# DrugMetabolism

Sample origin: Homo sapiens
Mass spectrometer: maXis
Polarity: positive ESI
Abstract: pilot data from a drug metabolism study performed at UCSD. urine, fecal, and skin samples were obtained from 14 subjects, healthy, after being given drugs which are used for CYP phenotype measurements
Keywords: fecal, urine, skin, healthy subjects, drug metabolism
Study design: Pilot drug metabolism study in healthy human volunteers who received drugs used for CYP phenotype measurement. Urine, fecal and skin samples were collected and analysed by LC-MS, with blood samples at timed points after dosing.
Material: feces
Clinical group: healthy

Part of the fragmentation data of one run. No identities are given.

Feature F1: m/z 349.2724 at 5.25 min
# m/z	相対強度
133.083	55
151.090	63
173.101	49
197.046	55
209.111	72
259.076	60
294.177	92
334.250	57
347.262	63
349.270	999

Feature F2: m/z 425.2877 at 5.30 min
# m/z	相対強度
114.085	11
180.978	12
260.050	8
261.899	18
268.220	11
293.123	10
307.269	7
311.124	8
336.182	10
339.258	13
354.010	11
366.130	11
381.297	7
381.322	23
393.339	11
409.322	10
423.254	8
423.297	7
423.325	12
425.286	999

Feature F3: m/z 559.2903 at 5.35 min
# m/z	相対強度
123.080	52
179.179	48
198.951	50
211.125	58
242.144	36
285.221	44
323.227	36
337.105	40
344.173	44
345.240	44
359.222	32
361.247	34
366.116	36
390.234	32
391.273	68
401.262	32
439.347	36
442.241	48
453.399	44
461.383	32
464.269	46
465.346	42
497.308	50
500.372	44
541.496	38
544.410	38
551.313	44
556.843	42
557.239	48
559.286	999

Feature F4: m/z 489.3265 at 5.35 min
# m/z	相対強度
89.053	99
107.062	60
127.110	55
150.974	75
181.081	47
230.165	67
238.107	52
270.984	55
283.172	57
313.199	45
321.141	60
344.305	70
349.290	104
356.197	60
362.231	77
381.262	52
383.332	82
391.331	97
409.147	55
413.323	77
422.767	50
424.159	42
450.033	52
451.284	52
469.325	50
471.353	124
486.783	57
487.215	70
487.286	47
487.358	246
489.321	999

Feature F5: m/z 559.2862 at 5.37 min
# m/z	相対強度
101.064	135
115.070	67
123.037	70
195.095	106
225.109	70
233.079	99
237.107	54
315.094	96
347.261	93
381.323	54
387.311	58
395.337	61
479.380	90
504.310	54
519.303	83
521.374	58
556.324	80
556.356	90
557.354	67
557.413	135
559.287	999

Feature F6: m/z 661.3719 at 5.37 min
# m/z	相対強度
137.060	51
223.017	44
224.069	36
231.067	34
261.100	40
277.145	42
279.099	34
308.279	55
325.184	42
334.224	34
335.261	70
337.104	999
338.115	267
339.110	82
347.257	222
350.277	42
371.118	45
378.227	57
381.340	47
391.283	36
423.295	45
425.378	55
443.220	34
471.343	38
485.372	34
493.321	42
496.834	61
525.234	34
535.332	36
607.380	57
618.291	49
621.417	45
645.451	64
658.351	42
658.408	118
659.305	85

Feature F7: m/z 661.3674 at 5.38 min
# m/z	相対強度
125.048	38
159.040	29
161.147	62
194.122	32
199.166	35
221.973	34
235.051	40
243.160	56
289.180	53
307.165	46
327.285	28
337.107	999
338.107	235
338.147	77
339.100	37
347.206	34
347.254	185
348.253	62
349.266	60
389.246	43
395.335	44
407.317	28
409.163	29
437.769	35
455.330	28
515.249	35
519.319	38
561.427	29
568.776	31
605.295	32
619.020	46
640.411	31
656.569	50
658.374	34
659.417	38
659.463	65

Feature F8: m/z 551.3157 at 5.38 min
# m/z	相対強度
116.991	23
142.938	47
146.088	38
164.919	24
181.083	34
193.090	37
209.116	40
223.095	30
281.290	24
293.133	34
305.203	26
309.130	36
335.153	24
339.211	27
347.188	23
351.160	26
362.312	23
374.199	33
412.271	27
449.223	24
449.251	29
450.258	34
452.276	24
477.229	60
478.239	43
496.393	24
501.321	38
510.281	23
526.994	34
530.426	31
548.042	46
548.352	26
549.311	26
549.371	71
551.319	999

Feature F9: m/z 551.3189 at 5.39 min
# m/z	相対強度
133.954	32
178.171	45
189.050	34
207.143	22
239.167	29
263.164	22
277.134	30
285.280	28
298.336	23
304.192	23
305.123	29
338.108	39
381.208	22
382.342	36
390.320	23
393.017	39
395.207	32
425.208	34
449.234	36
449.265	26
465.290	26
477.248	29
485.276	26
491.310	30
493.258	45
495.243	30
496.255	33
506.948	29
511.354	28
513.277	23
514.162	29
530.281	25
547.879	62
549.335	50
549.377	110
551.320	999

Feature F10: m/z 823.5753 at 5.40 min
# m/z	相対強度
81.027	28
145.898	20
184.088	28
197.082	36
227.053	20
337.101	41
338.110	23
339.258	27
365.201	21
367.113	36
379.214	20
387.259	23
431.281	21
435.254	20
445.317	35
465.370	23
495.230	27
496.350	29
568.461	37
618.173	25
621.146	21
665.367	25
687.254	23
699.832	21
710.471	21
739.128	23
787.475	29
791.501	25
801.039	38
819.261	28
819.625	32
820.574	36
820.705	30
821.295	27
821.733	21
823.574	999

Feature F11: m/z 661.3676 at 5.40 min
# m/z	相対強度
136.057	77
177.156	77
187.050	45
193.117	43
227.113	50
240.843	57
291.189	41
337.104	999
338.103	213
340.068	63
347.256	208
348.257	50
349.271	61
357.271	41
369.277	39
451.211	36
460.209	39
461.342	45
473.360	54
475.295	72
486.941	39
491.342	63
496.264	48
560.082	43
571.350	45
573.238	41
583.867	43
584.396	57
592.557	48
601.311	59
603.309	41
618.913	45
623.232	48
649.303	43
658.436	72
659.509	41

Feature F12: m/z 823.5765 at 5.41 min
# m/z	相対強度
117.085	36
147.114	36
163.067	31
263.109	30
280.155	61
288.977	31
304.212	45
347.145	27
347.254	52
348.251	31
349.273	30
353.201	26
406.239	36
444.257	39
455.736	45
457.284	29
474.862	26
477.222	26
478.922	35
492.347	40
497.343	30
529.276	30
572.398	50
627.362	30
629.450	27
661.443	24
665.896	45
729.016	40
774.008	39
803.788	66
819.444	26
819.510	33
819.620	87
820.478	36
820.538	40
823.577	999

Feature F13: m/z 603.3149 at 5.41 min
# m/z	相対強度
81.023	38
99.113	48
117.087	84
133.078	50
151.093	67
157.114	48
175.126	46
186.123	190
189.112	42
207.099	46
244.167	77
266.110	58
267.148	48
278.213	42
285.284	56
291.119	44
363.222	40
381.345	42
389.252	96
429.289	52
447.303	88
455.316	40
461.205	42
503.299	81
505.275	42
523.432	65
524.419	46
563.279	46
565.366	48
569.342	50
587.438	42
600.420	77
600.461	82
601.268	44
601.406	65
603.314	999

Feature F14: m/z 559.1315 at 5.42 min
# m/z	相対強度
89.052	17
115.068	21
170.121	20
191.093	23
193.076	15
200.119	21
224.068	29
225.042	23
267.190	18
283.028	17
283.169	23
285.304	20
287.007	15
297.078	17
299.089	17
302.059	22
337.108	17
347.206	20
355.277	23
357.059	33
361.016	18
364.026	21
371.098	19
372.107	21
374.104	57
382.827	21
428.361	15
464.993	17
479.402	27
480.072	17
480.387	30
501.351	23
505.284	28
534.256	17
556.433	18
559.130	999

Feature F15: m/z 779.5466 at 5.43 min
# m/z	相対強度
142.932	33
162.903	29
283.163	67
299.067	29
324.772	29
337.102	73
340.287	33
350.173	46
359.260	33
399.686	41
401.293	39
421.307	41
431.316	33
437.243	36
462.305	34
465.365	41
468.814	46
487.352	31
570.514	31
576.465	62
579.205	44
602.808	31
614.427	34
723.118	39
732.172	36
737.489	39
743.397	31
757.531	33
763.491	37
768.541	37
775.459	49
775.549	63
775.961	41
776.455	63
777.541	33
779.548	999

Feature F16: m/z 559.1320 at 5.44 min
# m/z	相対強度
113.130	24
125.062	39
149.060	24
179.067	32
207.095	21
207.135	52
208.026	30
211.020	29
223.068	21
265.136	25
282.280	21
283.181	26
285.276	28
297.082	32
298.138	24
349.261	25
371.100	38
373.088	35
389.192	36
393.007	26
394.208	24
401.298	26
443.215	24
476.195	23
479.411	51
481.395	25
484.374	27
513.012	25
530.906	24
555.363	28
556.267	25
556.392	70
556.441	28
557.294	26
557.411	43
559.132	999

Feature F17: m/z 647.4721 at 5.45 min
# m/z	相対強度
90.058	7
131.082	5
133.083	5
195.056	5
195.153	7
198.096	6
240.097	6
337.103	87
338.107	18
475.085	6
527.386	9
527.420	6
529.396	6
556.157	7
567.439	9
621.417	5
643.550	5
645.377	9
645.436	12
645.959	5
647.471	999

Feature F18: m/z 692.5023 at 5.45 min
# m/z	相対強度
153.090	66
188.981	48
215.124	53
233.079	79
259.995	84
272.881	51
283.106	53
286.842	84
305.167	51
309.187	56
332.171	46
337.105	104
371.162	127
391.237	48
419.290	63
486.390	84
486.859	51
519.292	71
524.400	81
526.913	53
537.123	61
567.389	51
571.354	56
571.412	317
572.420	89
582.461	53
586.436	63
587.366	51
618.195	51
631.174	56
648.210	56
649.241	51
675.580	56
689.462	74
690.589	74
692.505	999

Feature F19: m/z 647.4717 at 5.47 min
# m/z	相対強度
108.081	12
133.083	11
153.098	12
157.121	9
193.044	8
195.099	9
205.077	10
262.111	8
277.141	8
335.094	8
337.100	86
338.081	8
388.242	9
395.228	8
413.759	11
452.301	8
452.370	8
528.391	8
531.335	8
560.909	10
567.443	10
589.321	10
590.298	8
603.713	9
608.425	10
615.173	9
627.499	9
640.599	9
644.011	9
644.478	17
644.526	16
644.615	14
644.735	13
645.355	8
645.454	25
647.469	999

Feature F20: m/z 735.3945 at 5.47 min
# m/z	相対強度
141.091	22
165.050	42
255.135	25
276.995	21
311.214	20
339.301	24
349.179	39
394.210	21
414.342	21
421.237	23
436.312	21
440.067	20
454.091	22
491.329	23
523.312	38
547.352	29
569.312	33
574.487	25
575.375	30
587.518	20
615.449	23
629.400	24
634.493	20
651.195	27
655.494	37
656.494	21
679.472	21
687.316	22
690.227	25
731.456	32
731.517	38
732.531	31
733.454	36
733.536	65
733.812	23
735.394	999

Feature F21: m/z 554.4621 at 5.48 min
# m/z	相対強度
80.890	149
89.055	322
117.100	140
133.083	593
134.088	117
162.899	112
166.084	107
169.129	149
177.109	126
209.016	135
221.134	140
239.145	121
265.052	131
283.171	117
299.156	191
299.286	117
323.106	131
327.201	336
334.081	117
373.144	117
376.211	149
407.182	107
455.876	107
493.334	117
518.267	126
518.333	163
519.315	154
537.436	999
537.481	191
538.432	350
550.639	135
551.321	369
551.633	546
552.330	504
552.396	140
552.610	168

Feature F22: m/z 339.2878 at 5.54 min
# m/z	相対強度
83.079	16
111.066	17
163.078	26
170.043	20
171.086	13
187.154	27
189.003	11
216.752	15
224.204	17
225.115	13
253.088	21
258.862	13
290.948	13
291.266	31
337.106	999
339.287	246

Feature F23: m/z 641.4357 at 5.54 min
# m/z	相対強度
190.897	40
205.048	36
221.110	40
227.183	44
231.081	44
235.021	36
261.119	63
283.262	61
329.104	46
345.218	46
391.289	59
392.311	36
399.168	46
434.332	40
441.221	78
449.325	36
460.336	44
465.370	48
473.077	44
475.326	42
537.362	67
547.721	50
566.386	38
581.438	40
583.431	40
587.266	38
597.307	50
622.411	36
630.944	46
638.432	38
638.473	61
638.517	55
638.559	40
638.952	46
639.108	46
641.436	999

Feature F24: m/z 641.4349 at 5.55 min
# m/z	相対強度
89.056	52
175.139	31
233.179	46
244.162	58
292.200	47
313.185	30
337.112	30
365.127	39
366.266	33
388.221	31
391.306	134
422.373	39
429.255	28
447.201	41
452.360	36
494.546	44
503.337	38
516.860	31
517.300	68
537.428	31
541.399	28
575.012	28
580.392	30
603.410	66
625.464	28
633.809	30
635.077	31
638.451	30
638.947	35
639.286	28
639.419	101
639.465	47
639.897	31
641.434	999

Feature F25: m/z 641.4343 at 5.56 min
# m/z	相対強度
117.086	56
141.161	38
152.999	35
171.135	39
215.129	44
236.933	39
244.160	50
302.206	85
305.247	33
325.197	45
330.201	38
331.197	38
333.303	35
391.331	33
402.771	65
403.242	39
413.331	60
421.354	39
441.222	45
464.987	39
467.860	42
528.131	39
593.670	47
604.327	56
619.177	50
621.432	50
633.637	33
638.274	39
638.494	68
638.812	59
639.347	63
639.378	81
639.461	95
641.438	999

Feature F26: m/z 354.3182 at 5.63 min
# m/z	相対強度
95.009	90
97.039	55
101.037	59
117.068	83
127.087	139
131.084	153
147.079	163
150.135	94
165.088	73
165.166	87
169.192	114
181.078	73
185.073	83
235.137	90
245.215	83
251.274	94
259.850	97
281.090	76
282.850	94
295.278	55
299.091	73
307.248	55
311.271	62
312.142	62
313.292	284
313.326	59
328.136	114
330.324	66
331.305	999
331.925	59
332.302	108
333.305	101
337.346	59
338.332	66
349.311	184
354.314	288

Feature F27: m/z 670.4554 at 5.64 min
# m/z	相対強度
99.076	82
134.089	107
144.094	82
175.132	113
181.012	73
185.107	79
187.047	92
217.156	73
267.129	70
302.204	98
325.146	67
325.189	67
337.093	67
337.870	76
355.070	171
355.189	70
373.808	73
394.305	92
407.210	119
411.317	122
423.354	86
447.271	104
477.152	73
505.024	76
604.918	92
617.298	134
617.390	73
619.694	86
644.586	101
667.454	351
667.792	113
668.123	177
668.425	199
668.476	156
668.796	86
670.448	999

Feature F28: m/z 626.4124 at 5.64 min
# m/z	相対強度
81.024	17
115.072	18
149.125	17
185.115	18
227.132	18
227.938	18
234.123	20
245.226	14
250.133	16
267.076	15
269.244	27
271.092	18
288.955	17
292.937	28
325.219	17
331.948	27
337.101	26
373.968	20
382.970	21
393.970	23
415.960	28
445.279	16
455.990	15
463.276	18
467.389	16
476.999	16
541.017	55
542.019	20
559.012	16
615.414	15
622.038	73
623.032	999
623.434	17
624.039	349
624.376	28
626.408	133

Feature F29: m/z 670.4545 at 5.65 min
# m/z	相対強度
116.073	40
131.100	48
137.127	40
149.066	63
161.113	40
177.109	49
186.120	103
209.023	46
215.145	68
268.995	53
302.198	70
337.010	42
344.855	44
365.317	70
407.198	42
433.358	53
442.097	44
483.480	49
499.977	42
534.207	61
538.351	59
552.298	63
631.214	61
662.514	51
666.569	44
667.410	95
667.460	289
667.541	42
667.581	51
667.786	257
667.953	82
668.144	112
668.460	97
668.495	84
668.650	38
670.451	999

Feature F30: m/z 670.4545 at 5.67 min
# m/z	相対強度
117.083	34
123.041	39
157.111	39
177.162	34
186.118	40
229.006	33
239.094	28
243.119	33
272.088	28
273.190	50
285.130	26
302.200	36
327.189	36
337.103	29
371.293	29
378.295	29
389.776	29
391.295	39
410.256	30
423.362	26
473.317	33
529.267	29
554.057	32
584.045	28
639.887	32
661.942	41
666.494	33
667.431	98
667.517	69
667.748	37
667.785	61
667.994	34
668.134	236
668.296	30
668.474	69
670.456	999

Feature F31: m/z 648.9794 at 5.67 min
# m/z	相対強度
82.938	34
87.037	116
99.075	64
101.094	57
108.081	89
115.071	78
116.077	43
117.090	175
137.104	76
166.127	103
175.131	252
192.075	31
195.146	72
204.154	35
215.138	28
217.175	34
225.109	30
229.054	33
233.179	117
255.150	31
291.199	30
291.728	42
337.105	999
338.110	174
339.106	43
339.952	31
349.257	68
350.215	38
365.124	35
425.316	55
426.342	33
456.301	37
645.433	38
645.479	48
647.403	31
647.446	59

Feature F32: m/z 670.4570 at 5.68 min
# m/z	相対強度
142.965	46
145.117	56
168.894	51
177.140	42
184.073	46
223.859	49
235.188	41
237.218	46
249.092	46
267.261	42
326.287	39
360.258	39
389.793	41
393.283	51
402.769	46
408.234	44
411.369	55
426.341	42
431.327	60
465.263	41
472.101	42
505.332	72
525.343	39
604.911	46
609.366	56
638.101	48
648.220	41
665.403	64
666.677	41
667.459	184
667.524	104
667.788	136
668.012	56
668.444	145
668.772	48
670.458	999

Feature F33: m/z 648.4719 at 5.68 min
# m/z	相対強度
87.044	50
108.082	156
115.073	47
117.087	300
117.935	40
133.082	71
137.102	40
146.108	44
157.118	30
174.074	34
175.130	89
195.143	48
233.175	129
237.133	38
262.198	31
263.132	38
292.217	44
309.141	50
335.178	38
337.103	999
338.104	121
340.208	32
343.176	35
345.181	31
387.235	42
393.290	30
426.313	30
451.264	38
494.357	36
498.256	30
574.881	35
626.970	38
638.049	39
645.076	52
645.349	34
646.385	32

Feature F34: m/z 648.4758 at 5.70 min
# m/z	相対強度
108.081	106
115.070	154
117.087	87
137.103	47
137.976	26
157.115	24
166.127	104
173.111	26
175.132	104
190.898	32
193.113	27
207.099	45
216.163	35
233.170	77
249.149	34
251.182	24
262.195	32
289.176	25
291.196	29
337.104	999
337.774	35
338.088	49
350.203	25
354.144	35
365.143	35
368.287	24
425.317	44
451.347	26
506.319	24
522.791	40
532.696	26
591.251	28
629.380	25
645.231	30
645.448	50
646.404	57

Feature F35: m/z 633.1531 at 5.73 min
# m/z	相対強度
87.036	65
115.071	32
117.090	34
142.155	28
198.886	30
207.076	37
223.061	71
223.080	57
224.061	46
225.057	56
227.053	30
233.177	26
269.194	31
270.991	28
282.050	34
285.014	34
294.888	30
297.079	35
320.239	41
337.103	30
356.075	73
357.070	135
371.098	68
372.802	29
373.096	125
374.079	38
401.342	28
431.073	36
445.118	28
447.124	78
454.980	30
563.411	30
580.368	37
630.412	46
631.440	35
633.151	999

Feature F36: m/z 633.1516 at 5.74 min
# m/z	相対強度
83.080	15
87.036	27
117.085	33
137.101	15
149.038	11
175.135	12
203.130	12
223.064	64
224.069	30
225.031	16
225.064	33
226.061	22
228.040	15
233.171	22
263.044	11
283.046	12
286.020	13
287.078	12
293.191	12
302.059	17
309.218	11
349.270	13
355.068	22
357.069	37
358.069	53
359.075	14
361.734	14
371.097	87
372.106	51
373.098	96
374.096	19
375.090	17
447.115	23
448.126	21
631.456	16
633.151	999

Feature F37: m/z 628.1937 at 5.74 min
# m/z	相対強度
149.043	89
167.052	78
207.029	60
209.011	63
211.087	47
223.018	59
223.061	444
224.063	80
225.042	206
265.090	45
281.050	101
285.013	205
297.083	224
298.080	72
299.060	290
300.059	116
301.065	116
341.015	60
355.067	903
355.119	81
356.069	349
357.070	289
358.052	53
359.030	271
360.026	140
371.102	999
372.101	548
373.101	173
374.104	77
429.094	137
430.087	78
445.122	296
446.125	102
447.129	50
624.033	63
625.053	51

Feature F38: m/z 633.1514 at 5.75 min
# m/z	相対強度
87.039	32
131.059	17
133.080	16
175.130	34
176.123	23
207.033	16
223.063	37
225.038	35
225.063	31
240.102	17
270.970	16
299.069	26
331.110	17
337.097	36
345.258	18
355.077	49
357.064	65
358.071	32
360.038	28
365.140	17
371.100	63
373.100	97
373.150	17
374.087	22
376.088	23
422.350	17
431.099	20
438.305	18
447.115	34
545.167	19
597.006	19
629.470	22
630.487	41
631.439	22
631.491	32
633.151	999

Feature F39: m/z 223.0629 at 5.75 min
# m/z	相対強度
85.024	390
151.960	413
159.954	379
163.072	344
200.974	551
207.029	379
209.030	218
223.062	999

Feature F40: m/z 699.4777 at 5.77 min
# m/z	相対強度
108.079	68
115.070	47
117.084	47
144.075	49
176.129	77
191.008	66
211.091	42
228.131	66
233.180	68
237.004	49
244.164	77
274.168	59
291.210	47
299.250	47
302.209	54
311.156	59
337.102	103
338.108	73
403.252	52
404.711	56
447.290	45
453.525	84
465.363	49
477.333	59
518.446	70
605.924	54
659.201	49
662.268	45
667.445	52
696.049	68
696.451	47
696.492	56
697.487	101
697.531	63
697.603	47
699.472	999
